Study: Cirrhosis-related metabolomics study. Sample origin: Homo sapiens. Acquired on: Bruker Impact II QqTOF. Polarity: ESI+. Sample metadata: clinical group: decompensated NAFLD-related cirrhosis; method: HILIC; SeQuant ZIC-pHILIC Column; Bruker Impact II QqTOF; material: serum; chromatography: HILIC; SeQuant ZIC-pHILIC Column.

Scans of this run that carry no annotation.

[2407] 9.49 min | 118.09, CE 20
72.08 999
73.09 45

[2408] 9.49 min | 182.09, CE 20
136.08 999
91.06 636
123.05 494
119.05 360
165.06 234
95.05 232
147.05 116
137.08 86
92.06 59
107.05 44
124.05 41

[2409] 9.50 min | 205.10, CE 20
85.03 999
146.07 469
188.08 457
118.07 361
144.09 154
132.09 109
145.06 90
159.10 82
143.08 79
147.07 57
189.08 57
130.07 53
142.07 50
170.07 48
86.04 44
115.06 34
144.11 31

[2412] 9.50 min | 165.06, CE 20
123.05 999
95.05 795
119.05 419
163.12 279
91.06 247
105.05 199
147.05 144
103.06 111
124.05 105
77.04 88
96.06 81
120.09 79
104.05 73
103.10 62
103.04 52
85.03 48
121.07 45
102.10 36
65.04 33
120.06 33
121.09 32
86.03 31

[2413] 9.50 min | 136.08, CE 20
91.06 999
136.08 200
119.05 192
107.05 171
65.04 100
92.06 86
118.07 43

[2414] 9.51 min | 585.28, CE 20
585.28 999
568.25 178
285.13 122
299.15 103
569.26 57
287.15 33
286.14 29
300.15 28
583.27 22
282.12 17
570.26 15
301.16 13
550.24 10
412.20 7
288.15 6
567.27 6

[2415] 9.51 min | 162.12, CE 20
162.12 999
103.04 418
85.03 219
102.10 201
123.05 41
95.05 35
104.05 15
119.05 14

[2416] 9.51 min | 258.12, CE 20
104.11 999
85.03 497
125.01 328
258.12 273
86.10 226
184.08 104
105.12 70
88.08 60
112.05 58
201.12 48
242.22 33

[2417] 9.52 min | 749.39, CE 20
749.39 999
461.25 48
489.24 44
418.20 43
616.18 26
632.32 22
518.27 20

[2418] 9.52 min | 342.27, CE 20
85.03 999
342.27 576
340.40 57
342.38 56
283.20 49
340.26 43
86.04 36
144.11 33

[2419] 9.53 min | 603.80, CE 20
603.80 999
120.09 152
574.30 123
445.26 98
182.09 96
510.77 73
601.28 65
403.17 64
302.11 63
511.27 48
431.16 45
421.18 42
602.28 39
544.25 38
86.10 36
284.10 35
449.18 34
562.26 33
575.31 32
165.06 29
301.13 26
446.26 25
263.11 25
594.79 24
516.25 23
534.27 23
511.77 23
88.04 21
102.06 21
136.08 19
235.11 19
388.24 18
175.13 15
595.30 15
563.26 14
187.08 14

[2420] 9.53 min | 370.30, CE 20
85.03 999
370.30 638
368.29 326
370.41 237
368.43 224
258.12 88
104.11 75
368.40 62
112.06 48
86.04 47
144.11 35

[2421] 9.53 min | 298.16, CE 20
118.09 999
72.08 626
298.35 115
119.09 45
114.07 45
182.09 36
136.08 33

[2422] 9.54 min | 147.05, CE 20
87.05 999
91.06 297
118.07 227
85.03 128
119.05 125
121.97 124
123.97 95
64.93 65
147.13 63
88.05 48
117.06 46
84.09 32
65.04 30

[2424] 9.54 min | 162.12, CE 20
162.12 999
103.04 479
102.10 247
85.03 227
160.14 34
104.05 33
101.06 19
123.05 19

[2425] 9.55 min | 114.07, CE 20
114.07 999
86.08 140
72.05 26
72.08 11
87.08 7
70.07 7

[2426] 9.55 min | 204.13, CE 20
85.03 999
204.13 169
188.08 136
146.07 127
118.07 102
145.06 95
144.09 48
86.04 42
144.11 33

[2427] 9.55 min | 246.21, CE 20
246.21 999
88.08 211
228.20 178
106.09 116
70.07 115
81.07 110
102.10 52
124.09 51
67.06 46
85.03 35
229.21 23
184.18 20
69.07 16
246.18 13
95.09 11
123.12 9
202.19 9
89.08 8
226.19 8
82.08 6

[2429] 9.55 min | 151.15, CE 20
76.08 999

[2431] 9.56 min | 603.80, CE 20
603.80 999
120.09 147
574.30 120
302.11 94
445.26 93
403.17 80
284.09 66
431.16 60
449.18 58
421.18 55
534.26 50
562.25 44
575.31 44
594.79 37
86.10 37
544.25 30
516.25 28
102.06 27
432.17 24
175.12 24

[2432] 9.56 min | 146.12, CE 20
87.05 999
146.12 721
85.03 156
88.05 70
69.04 66
91.06 57
118.07 52
144.11 50
97.03 39
119.05 34

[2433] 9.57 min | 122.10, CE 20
122.10 999
79.06 110
106.07 69
107.08 66
81.07 46
95.05 28
105.05 21
120.09 17
65.04 14
77.04 11
80.06 10
66.05 10
108.08 9
94.07 9

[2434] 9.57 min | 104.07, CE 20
102.13 999

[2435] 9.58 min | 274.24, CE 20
274.24 999
162.12 770
88.08 224
274.28 219
106.09 196
256.23 157
70.07 116
102.10 80
95.09 60
163.12 49
85.03 49
81.07 43
103.04 41
69.07 31
257.24 31
272.23 30
109.11 27

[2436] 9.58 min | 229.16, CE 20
114.07 999
229.16 60
115.07 58
70.07 52

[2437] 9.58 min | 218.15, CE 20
85.03 999
218.18 461
143.12 311
162.12 211
103.14 202
218.14 170
102.13 162
88.08 162
69.07 128
202.18 127
106.09 123
70.07 117

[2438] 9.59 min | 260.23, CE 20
260.23 999
104.11 870
88.08 302
125.00 279
258.12 208
242.22 188
86.10 186
184.08 162
70.07 149
246.21 132
85.03 130
106.09 114
132.08 94
81.07 68
69.07 60
102.10 57
105.12 54

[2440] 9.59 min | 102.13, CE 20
102.13 999

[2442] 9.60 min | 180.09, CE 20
91.06 999
136.08 612
119.05 498
85.03 444
123.05 337
165.06 199
95.05 155
178.13 140
69.04 116
127.04 102
97.03 94
92.06 89
147.05 75
73.03 46

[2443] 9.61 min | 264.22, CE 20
246.21 999
264.22 633
228.20 330
88.08 270
132.08 262
106.09 141
70.07 126
81.07 111
102.10 96
247.22 71
85.03 60
262.13 49
90.06 45
229.21 36

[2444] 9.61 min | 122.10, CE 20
122.10 999
83.06 167
79.06 118
107.08 51

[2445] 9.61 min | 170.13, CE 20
111.10 999
70.07 546
68.05 385
170.13 103
109.08 60
112.08 50

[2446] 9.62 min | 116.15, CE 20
72.08 999
116.11 235
70.07 145
116.15 72

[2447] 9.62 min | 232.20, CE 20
232.20 999
85.03 469
72.09 322

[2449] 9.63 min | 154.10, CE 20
95.06 999
97.08 577

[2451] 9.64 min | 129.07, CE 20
83.06 999
90.06 699
129.07 158
86.06 124
68.05 102
86.10 37
84.07 37
66.04 35

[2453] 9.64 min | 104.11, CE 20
104.11 999
102.13 5

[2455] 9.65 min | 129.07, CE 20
83.06 999
90.06 550
129.07 219
86.06 140
68.05 81
84.07 70

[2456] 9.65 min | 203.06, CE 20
85.03 999
145.06 92
188.08 81
146.06 67
86.04 65
118.07 39
144.11 38

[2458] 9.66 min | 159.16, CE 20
103.04 999
85.03 569
102.10 499
86.10 106
